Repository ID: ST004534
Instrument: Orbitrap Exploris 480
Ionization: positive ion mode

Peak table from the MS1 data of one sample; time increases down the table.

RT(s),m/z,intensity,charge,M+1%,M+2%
159,1066.320,2.7e4,-,-,-
159,1080.291,2.3e4,2,205,-
159,1099.735,2.0e4,-,-,-
159,1052.716,1.9e4,-,-,-
159,1053.762,1.8e4,1,86,-
159,1091.689,1.7e4,2,145,-
159,1092.683,1.6e4,-,-,-
159,1091.555,1.5e4,-,-,-
159,1055.498,1.5e4,-,-,-
159,1071.785,1.4e4,-,-,-
159,1087.661,1.4e4,-,-,-
159,1055.192,1.3e4,-,-,-
159,1078.461,1.2e4,-,-,-
159,1050.647,1.2e4,-,-,-
159,1080.456,1.1e4,-,-,-
159,1099.446,9.8e3,-,-,-
159,1072.153,8.0e3,-,-,-
159,1052.962,1.0e5,-,-,-
159,1057.747,3.9e4,-,-,-
159,1097.357,2.9e4,-,-,-
159,1095.356,2.9e4,-,-,-
159,1097.727,2.7e4,-,-,-
159,1070.224,2.6e4,-,-,-
159,1052.552,2.5e4,-,-,-
159,1060.696,2.2e4,-,-,-
159,1072.227,2.1e4,-,-,-
159,1056.185,2.1e4,-,-,-
159,1070.756,1.9e4,-,-,-
159,1089.822,1.7e4,-,-,-
159,1058.059,1.7e4,-,-,-
159,1088.472,1.6e4,-,-,-
159,1069.439,1.5e4,-,-,-
159,1077.302,1.5e4,1,72,-
159,1094.866,1.2e4,-,-,-
159,1083.397,1.0e4,-,-,-
160,1076.364,6.7e4,-,-,-
160,1094.937,4.3e4,1,93,-
160,1061.869,3.9e4,-,-,-
160,1057.916,3.7e4,1,99,-
160,1078.220,2.9e4,2,88,-
160,1086.020,2.8e4,-,-,-
160,1086.743,2.6e4,1,67,69
160,1096.161,2.4e4,-,-,-
160,1064.544,2.2e4,-,-,-
160,1095.882,2.1e4,-,-,-
160,1070.428,2.1e4,-,-,-
160,1080.058,1.9e4,-,-,-
160,1068.135,1.8e4,-,-,-
160,1086.090,1.6e4,-,-,-
160,1050.791,1.3e4,-,-,-
160,1094.251,1.3e4,-,-,-
160,1099.150,8.6e3,-,-,-
161,1056.292,1.0e5,-,-,-
161,1074.951,7.8e4,-,-,-
161,1060.006,6.7e4,-,-,-
161,1089.904,5.1e4,1,59,-
161,1088.194,4.5e4,3,100,-
161,1078.372,4.4e4,-,-,-
161,1090.493,4.2e4,1,36,-
161,1097.028,4.0e4,-,-,-
161,1061.781,2.6e4,-,-,-
161,1064.316,2.3e4,-,-,-
161,1096.576,2.2e4,-,-,-
161,1093.445,2.1e4,-,-,-
163,1117.937,5.2e4,-,-,-
163,1101.048,4.2e4,-,-,-
163,1122.729,4.0e4,-,-,-
163,1120.722,3.5e4,-,-,-
163,1124.052,3.4e4,-,-,-
163,1144.256,3.2e4,-,-,-
163,1136.105,2.9e4,-,-,-
163,1130.110,2.9e4,-,-,-
163,1140.678,2.5e4,-,-,-
163,1124.385,2.5e4,-,-,-
163,1116.231,2.3e4,-,-,-
163,1130.458,2.1e4,-,-,-
163,1128.477,2.0e4,-,-,-
163,1120.266,1.8e4,-,-,-
163,1106.691,1.7e4,-,-,-
163,1125.925,1.5e4,-,-,-
164,1100.536,6.5e4,-,-,-
164,1116.136,5.9e4,-,-,-
164,1107.586,5.7e4,-,-,-
164,1106.170,4.6e4,-,-,-
164,1119.352,4.2e4,1,82,-
164,1108.324,4.0e4,1,85,-
164,1136.262,2.8e4,-,-,-
164,1127.297,2.2e4,-,-,-
164,1144.794,2.1e4,-,-,-
164,1115.059,2.1e4,1,71,-
164,1131.010,1.9e4,1,94,-
164,1126.042,1.6e4,-,-,-
164,1146.484,1.5e4,-,-,-
164,1142.435,1.1e4,-,-,-
164,1126.576,1.0e5,-,-,-
164,1109.539,1.0e5,-,-,-
164,1103.991,6.3e4,1,96,-
164,1114.138,4.9e4,-,-,-
164,1103.064,4.1e4,1,85,-
164,1101.260,3.8e4,-,-,-
164,1132.950,3.7e4,-,-,-
164,1143.366,2.8e4,-,-,-
164,1134.190,2.5e4,-,-,-
164,1100.739,2.3e4,-,-,-
164,1142.019,2.3e4,-,-,-
164,1105.373,2.2e4,-,-,-
164,1142.664,1.9e4,-,-,-
164,1126.747,1.9e4,-,-,-
164,1142.505,1.6e4,-,-,-
164,1129.073,1.5e4,2,78,-
164,1115.463,1.5e4,-,-,-
164,1135.485,1.4e4,-,-,-
164,1148.646,1.3e4,-,-,-
164,1110.411,1.2e4,1,82,-
164,1113.229,1.1e4,-,-,-
165,1102.160,6.3e4,-,-,-
165,1104.918,4.7e4,-,-,-
165,1104.293,3.5e4,-,-,-
165,1143.726,2.4e4,-,-,-
165,1118.075,2.2e4,-,-,-
165,1139.335,1.9e4,-,-,-
165,1134.035,1.8e4,-,-,-
165,1126.458,1.6e4,-,-,-
165,1112.481,1.5e4,-,-,-
165,1101.442,1.3e4,-,-,-
165,1119.433,1.3e4,1,89,-
165,1142.955,1.3e4,-,-,-
165,1123.692,1.2e4,-,-,-
165,1103.855,1.1e4,-,-,-
165,1123.818,1.0e4,-,-,-
165,1117.502,9.8e3,-,-,-
166,1121.996,8.4e4,-,-,-
166,1119.581,8.4e4,-,-,-
166,1105.865,8.3e4,1,70,-
166,1114.341,7.4e4,1,47,-
166,1108.952,5.5e4,-,-,-
166,1117.351,4.8e4,-,-,-
166,1126.297,3.9e4,-,-,-
166,1112.982,3.8e4,1,96,74
166,1142.737,3.1e4,2,145,-
166,1118.523,2.7e4,-,-,-
166,1140.577,2.5e4,1,29,-
166,1135.041,2.4e4,-,-,-
166,1113.459,2.4e4,-,-,-
166,1129.228,2.4e4,-,-,-
166,1144.155,2.3e4,-,-,-
166,1118.241,2.3e4,-,-,-
166,1123.313,2.1e4,-,-,-
166,1107.310,2.0e4,-,-,-
166,1105.254,1.8e4,-,-,-
166,1124.980,1.8e4,3,168,-
166,1122.373,1.4e4,-,-,-
166,1108.812,1.3e4,-,-,-
166,1107.701,1.3e4,-,-,-
166,1128.191,8.6e3,-,-,-
167,1105.932,8.1e4,-,-,-
167,1110.796,6.4e4,-,-,-
167,1107.007,5.8e4,-,-,-
167,1134.105,5.1e4,-,-,-
167,1146.763,4.4e4,-,-,-
167,1100.971,4.2e4,-,-,-
167,1133.962,4.2e4,-,-,-
167,1112.138,2.7e4,-,-,-
167,1115.919,2.7e4,-,-,-
167,1116.721,2.4e4,2,112,-
167,1141.253,2.4e4,2,80,-
167,1123.916,2.4e4,1,50,-
167,1107.257,2.1e4,-,-,-
167,1128.388,1.9e4,-,-,-
167,1120.088,1.9e4,-,-,-
167,1137.335,1.6e4,-,-,-
167,1148.919,1.4e4,1,89,-
167,1149.315,1.4e4,-,-,-
167,1147.146,1.1e4,-,-,-
167,1110.629,8.5e3,-,-,-
167,1118.134,5.3e4,-,-,-
167,1117.730,4.8e4,-,-,-
167,1119.949,4.8e4,-,-,-
167,1148.167,4.4e4,-,-,-
167,1110.968,3.7e4,1,74,-
167,1127.460,3.6e4,-,-,-
167,1105.088,3.5e4,-,-,-
167,1130.790,2.7e4,-,-,-
167,1127.652,2.5e4,-,-,-
167,1148.054,2.4e4,-,-,-
167,1124.744,2.2e4,1,70,-
167,1145.964,2.2e4,1,81,68
167,1114.048,2.1e4,-,-,-
167,1141.669,2.1e4,-,-,-
167,1121.342,1.9e4,2,137,-
167,1145.370,1.8e4,-,-,-
167,1133.257,1.6e4,-,-,-
167,1120.890,1.6e4,-,-,-
167,1138.832,1.6e4,1,53,-
167,1125.387,1.6e4,-,-,-
167,1130.577,1.6e4,-,-,-
167,1139.059,1.5e4,-,-,-
168,1127.577,6.5e4,-,-,-
168,1110.028,5.4e4,1,84,-
168,1102.908,4.7e4,-,-,-
168,1108.586,3.8e4,-,-,-
168,1113.330,3.2e4,-,-,-
168,1137.269,3.2e4,-,-,-
168,1122.140,3.1e4,-,-,-
168,1119.018,2.9e4,1,96,-
168,1139.756,2.6e4,2,154,-
168,1132.468,2.4e4,-,-,-
168,1121.097,2.4e4,-,-,-
168,1129.999,2.3e4,-,-,-
168,1132.188,2.2e4,-,-,-
168,1114.243,2.0e4,1,92,-
168,1130.656,2.0e4,-,-,-
168,1135.772,1.9e4,-,-,-
168,1115.607,1.9e4,-,-,-
168,1135.333,1.7e4,-,-,-
168,1136.039,1.7e4,-,-,-
168,1147.418,1.5e4,-,-,-
168,1141.423,1.5e4,-,-,-
168,1130.193,1.5e4,-,-,-
168,1147.332,1.4e4,-,-,-
168,1140.141,1.3e4,-,-,-
168,1123.235,1.3e4,2,148,-
168,1114.469,1.3e4,-,-,-
168,1109.230,1.3e4,-,-,-
168,1146.038,1.2e4,-,-,-
168,1149.988,9.5e3,-,-,-
168,1137.406,6.9e3,-,-,-
169,1118.346,8.6e4,-,-,-
169,1116.640,7.6e4,-,-,-
169,1123.032,4.8e4,-,-,-
169,1131.951,4.7e4,-,-,-
169,1139.675,4.7e4,-,-,-
169,1121.025,4.0e4,-,-,-
169,1122.298,3.5e4,-,-,-
169,1102.052,3.4e4,-,-,-
169,1136.980,3.2e4,-,-,-
169,1125.452,2.9e4,-,-,-
169,1138.989,2.9e4,-,-,-
169,1125.983,2.7e4,1,98,-
169,1136.331,2.6e4,-,-,-
169,1105.379,2.4e4,-,-,-
169,1123.980,2.1e4,-,-,-
169,1148.738,2.0e4,2,133,-
169,1143.436,2.0e4,-,-,-
169,1142.808,1.8e4,-,-,-
169,1128.715,1.8e4,-,-,-
169,1115.839,1.7e4,1,78,-
169,1102.254,1.6e4,-,-,-
169,1145.437,1.5e4,-,-,-
169,1129.385,1.5e4,3,146,-
169,1127.822,1.4e4,-,-,-
169,1119.511,1.3e4,2,214,-
169,1127.231,1.3e4,-,-,-
169,1119.889,1.1e4,-,-,-
169,1149.781,9.9e3,-,-,-
169,1137.927,9.6e3,3,303,-
169,1104.446,9.1e3,-,-,-
169,1136.851,8.1e3,-,-,-
169,1108.017,7.1e4,-,-,-
169,1110.545,6.1e4,2,74,-
169,1109.962,5.3e4,-,-,-
169,1120.135,3.4e4,-,-,-
169,1121.234,3.0e4,2,153,-
169,1100.817,2.6e4,1,80,-
169,1111.914,2.3e4,-,-,-
169,1125.062,2.3e4,-,-,-
169,1139.234,2.2e4,-,-,-
169,1120.252,2.1e4,-,-,-
169,1128.128,1.3e4,3,164,-
169,1107.796,1.1e4,-,-,-
169,1143.028,1.1e4,-,-,-
170,1116.345,1.0e5,-,-,-
170,1131.314,9.5e4,1,100,-
170,1109.791,7.2e4,-,-,-
170,1101.729,7.2e4,-,-,-
170,1100.908,6.4e4,1,104,-
170,1110.176,3.4e4,-,-,-
170,1143.797,3.4e4,-,-,-
170,1140.760,3.3e4,-,-,-
170,1119.095,3.1e4,-,-,-
170,1106.434,3.0e4,2,165,-
170,1133.024,2.6e4,-,-,-
170,1100.040,2.6e4,-,-,-
170,1147.043,2.2e4,-,-,-
170,1121.900,2.2e4,-,-,-
170,1128.574,2.1e4,-,-,-
170,1127.922,2.1e4,-,-,-
170,1148.751,1.9e4,-,-,-
170,1142.144,1.6e4,-,-,-
170,1122.839,1.6e4,-,-,-
170,1118.640,1.5e4,-,-,-
170,1147.917,1.4e4,-,-,-
170,1136.771,1.4e4,-,-,-
170,1123.436,1.4e4,-,-,-
170,1134.714,1.3e4,-,-,-
170,1145.046,1.2e4,-,-,-
170,1113.130,1.2e4,-,-,-
170,1147.636,1.0e4,-,-,-
171,1104.739,1.0e5,1,40,-
171,1106.008,6.3e4,-,-,-
171,1104.371,5.9e4,-,-,-
171,1132.102,4.3e4,-,-,-
171,1111.782,3.6e4,-,-,-
171,1137.986,3.6e4,-,-,-
171,1145.237,3.3e4,-,-,-
171,1128.990,3.3e4,-,-,-
171,1134.967,3.2e4,-,-,-
171,1126.389,3.0e4,-,-,-
171,1130.937,2.9e4,-,-,-
171,1122.974,2.7e4,-,-,-
171,1143.961,2.5e4,1,105,-
171,1117.076,2.4e4,-,-,-
171,1127.057,2.1e4,-,-,-
171,1135.105,1.9e4,-,-,-
171,1111.194,1.6e4,-,-,-
171,1130.723,1.3e4,-,-,-
171,1136.486,8.9e3,-,-,-
173,1180.738,1.3e4,-,-,-
174,1197.215,2.1e4,-,-,-
174,1177.456,1.5e4,-,-,-
174,1195.560,1.4e4,-,-,-
174,1176.011,1.4e4,-,-,-
174,1150.506,1.2e4,-,-,-
174,1174.902,8.8e3,-,-,-
174,1169.277,3.8e4,-,-,-
174,1165.301,1.7e4,-,-,-
174,1169.804,1.5e4,-,-,-
174,1199.210,1.5e4,-,-,-
175,1181.061,2.3e4,-,-,-
175,1192.042,1.9e4,-,-,-
175,1165.911,1.3e4,-,-,-
175,1188.944,1.1e4,-,-,-
175,1188.351,6.6e3,-,-,-
176,1150.317,2.6e4,-,-,-
176,1191.691,2.3e4,-,-,-
176,1166.855,1.2e4,-,-,-
176,1195.443,1.1e4,-,-,-
176,1181.282,1.1e4,-,-,-
176,1150.448,7.1e3,-,-,-
177,1153.584,2.0e4,-,-,-
177,1169.861,1.8e4,-,-,-
177,1173.123,1.7e4,-,-,-
177,1173.807,3.6e4,-,-,-
177,1192.153,2.0e4,-,-,-
177,1152.809,1.9e4,-,-,-
177,1169.188,1.7e4,-,-,-
177,1199.463,5.9e3,-,-,-
179,1168.520,1.5e4,-,-,-
